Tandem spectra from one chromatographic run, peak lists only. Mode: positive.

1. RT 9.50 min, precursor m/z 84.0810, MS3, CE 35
mz: [50.023, 55.055, 56.050, 74.203, 79.041, 82.065, 84.081]
intensity: [25, 77, 430, 29, 26, 81, 999]

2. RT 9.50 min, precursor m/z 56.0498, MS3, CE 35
mz: [53.921]
intensity: [999]

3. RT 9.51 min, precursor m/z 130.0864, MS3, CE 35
mz: [52.329, 127.411]
intensity: [948, 999]

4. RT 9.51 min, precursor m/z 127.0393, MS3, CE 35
mz: [51.167, 53.039, 98.069, 124.241, 127.039]
intensity: [67, 114, 59, 68, 999]

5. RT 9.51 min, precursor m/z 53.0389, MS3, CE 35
mz: [51.023]
intensity: [999]

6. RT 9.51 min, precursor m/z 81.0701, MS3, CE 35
mz: [52.509, 53.039, 53.708, 79.054]
intensity: [537, 999, 507, 666]

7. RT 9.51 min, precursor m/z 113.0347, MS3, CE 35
mz: [50.001, 52.139, 72.242, 104.490]
intensity: [696, 823, 755, 999]

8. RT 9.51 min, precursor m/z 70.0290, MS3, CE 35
mz: [52.450, 53.390, 53.602, 53.692, 55.116, 56.804, 57.346, 59.379, 59.730, 60.798, 63.572, 65.926, 68.378]
intensity: [926, 730, 697, 999, 766, 777, 933, 965, 793, 809, 769, 969, 886]

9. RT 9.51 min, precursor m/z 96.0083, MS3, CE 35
mz: [52.616, 53.348, 55.622, 57.250, 63.165, 64.671, 66.394, 68.005, 68.271, 68.509, 68.814, 76.223, 81.883, 83.250, 86.379, 89.107]
intensity: [697, 741, 759, 838, 860, 999, 610, 674, 894, 858, 679, 721, 788, 803, 762, 696]

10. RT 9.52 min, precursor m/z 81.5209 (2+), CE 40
mz: [53.039, 56.965, 58.505, 67.510, 70.013, 79.054, 84.107]
intensity: [109, 999, 382, 248, 39, 106, 30]

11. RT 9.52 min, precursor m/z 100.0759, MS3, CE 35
mz: [56.050, 82.064, 100.076]
intensity: [470, 122, 999]

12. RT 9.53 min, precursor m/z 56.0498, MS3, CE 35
mz: [50.554, 56.050]
intensity: [466, 999]

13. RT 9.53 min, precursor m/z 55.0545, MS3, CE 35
mz: [50.755, 52.226, 53.343]
intensity: [732, 999, 783]

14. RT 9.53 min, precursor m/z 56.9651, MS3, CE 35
mz: [51.135, 52.404, 52.816, 53.930, 56.965]
intensity: [128, 159, 132, 172, 999]

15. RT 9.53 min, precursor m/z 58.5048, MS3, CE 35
mz: [50.180, 50.816, 51.590, 52.524, 52.569, 56.032, 56.958]
intensity: [698, 854, 785, 713, 693, 999, 741]

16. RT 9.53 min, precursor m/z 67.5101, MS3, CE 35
mz: [50.923, 54.538]
intensity: [877, 999]

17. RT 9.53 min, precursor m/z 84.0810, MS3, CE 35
mz: [50.351, 52.314, 53.401, 58.745, 63.125, 63.816, 63.824, 67.467, 68.961, 69.758, 75.804, 79.114, 84.081]
intensity: [766, 802, 730, 819, 782, 787, 700, 999, 760, 681, 818, 838, 893]

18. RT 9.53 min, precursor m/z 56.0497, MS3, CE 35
mz: [50.776, 51.010, 53.214, 53.416, 53.807, 54.053]
intensity: [999, 732, 900, 983, 836, 971]

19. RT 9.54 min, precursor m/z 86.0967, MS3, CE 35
mz: [50.276, 50.998, 53.240, 53.638, 61.468, 65.800, 65.852, 65.992, 67.816, 68.181, 69.174, 70.848, 71.741, 74.211, 76.087, 78.626, 79.338, 79.359, 80.020, 82.474]
intensity: [722, 863, 843, 811, 792, 714, 816, 785, 914, 795, 646, 999, 673, 689, 602, 697, 839, 635, 805, 801]

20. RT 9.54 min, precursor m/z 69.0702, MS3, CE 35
mz: [57.290]
intensity: [999]

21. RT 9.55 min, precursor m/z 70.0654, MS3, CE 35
mz: [51.436, 54.760, 55.226, 55.836, 56.135, 57.067, 61.620, 62.741, 65.327, 70.065]
intensity: [50, 56, 60, 54, 59, 54, 47, 66, 60, 999]

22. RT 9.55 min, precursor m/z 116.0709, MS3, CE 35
mz: [50.902, 55.273, 56.134, 59.470, 69.755, 72.959, 77.138, 78.484, 78.531, 79.963, 80.242, 81.349, 82.259, 84.055, 87.055, 90.337, 92.057, 92.321, 92.573, 94.896, 98.179, 98.378, 98.452, 104.906]
intensity: [999, 744, 993, 851, 747, 719, 779, 767, 966, 859, 747, 871, 866, 737, 916, 905, 807, 793, 771, 874, 764, 925, 757, 956]

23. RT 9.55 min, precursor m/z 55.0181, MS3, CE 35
mz: [53.555, 55.339]
intensity: [999, 886]

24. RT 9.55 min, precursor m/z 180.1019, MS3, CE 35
mz: [50.336, 64.042, 76.922, 107.073, 110.097, 120.081, 121.089, 134.097, 135.105, 136.113, 138.091, 148.170, 162.092, 178.259, 178.299, 180.102]
intensity: [43, 41, 45, 88, 256, 863, 999, 142, 73, 100, 454, 44, 165, 146, 173, 629]

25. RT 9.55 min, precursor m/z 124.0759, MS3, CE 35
mz: [81.057]
intensity: [999]

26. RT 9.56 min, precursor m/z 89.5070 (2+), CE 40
mz: [55.935, 56.605, 66.439, 72.045, 72.081, 72.937, 77.999, 87.004, 91.063, 113.964, 138.579, 178.283]
intensity: [173, 93, 77, 114, 251, 999, 135, 189, 70, 908, 66, 168]

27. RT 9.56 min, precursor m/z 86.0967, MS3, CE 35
mz: [60.691, 86.096]
intensity: [194, 999]

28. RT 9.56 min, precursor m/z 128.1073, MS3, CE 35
mz: [50.981, 52.596, 53.912, 55.156, 57.474, 57.914, 59.416, 60.131, 63.367, 64.110, 64.629, 73.962, 77.637, 80.270, 86.963, 92.232, 100.087, 105.961, 111.715, 114.037, 117.442, 121.353, 124.415]
intensity: [823, 791, 753, 784, 834, 799, 895, 739, 909, 762, 962, 917, 977, 837, 999, 951, 947, 736, 855, 792, 912, 772, 775]

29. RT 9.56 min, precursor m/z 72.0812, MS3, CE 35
mz: [50.769, 52.342, 53.430, 53.477, 55.895, 58.877, 59.456, 63.417, 65.857, 67.805, 68.363, 69.709]
intensity: [999, 759, 844, 863, 762, 742, 740, 754, 685, 859, 888, 899]

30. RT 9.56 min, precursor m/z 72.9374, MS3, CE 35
mz: [55.934, 58.190, 58.726, 64.702, 66.086, 72.937]
intensity: [381, 394, 427, 395, 402, 999]

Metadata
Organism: Homo sapiens
MS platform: Thermo Fusion Tribrid Orbitrap
Run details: extract: 80% methanol with 0.1% formic acid; material: feces; chromatography: Reversed phase; BEH C18 column (2.1 × 100 mm, 1.7 µm particle size; ); treatment: defined diet
Study: Global profiling for human feces
Accession: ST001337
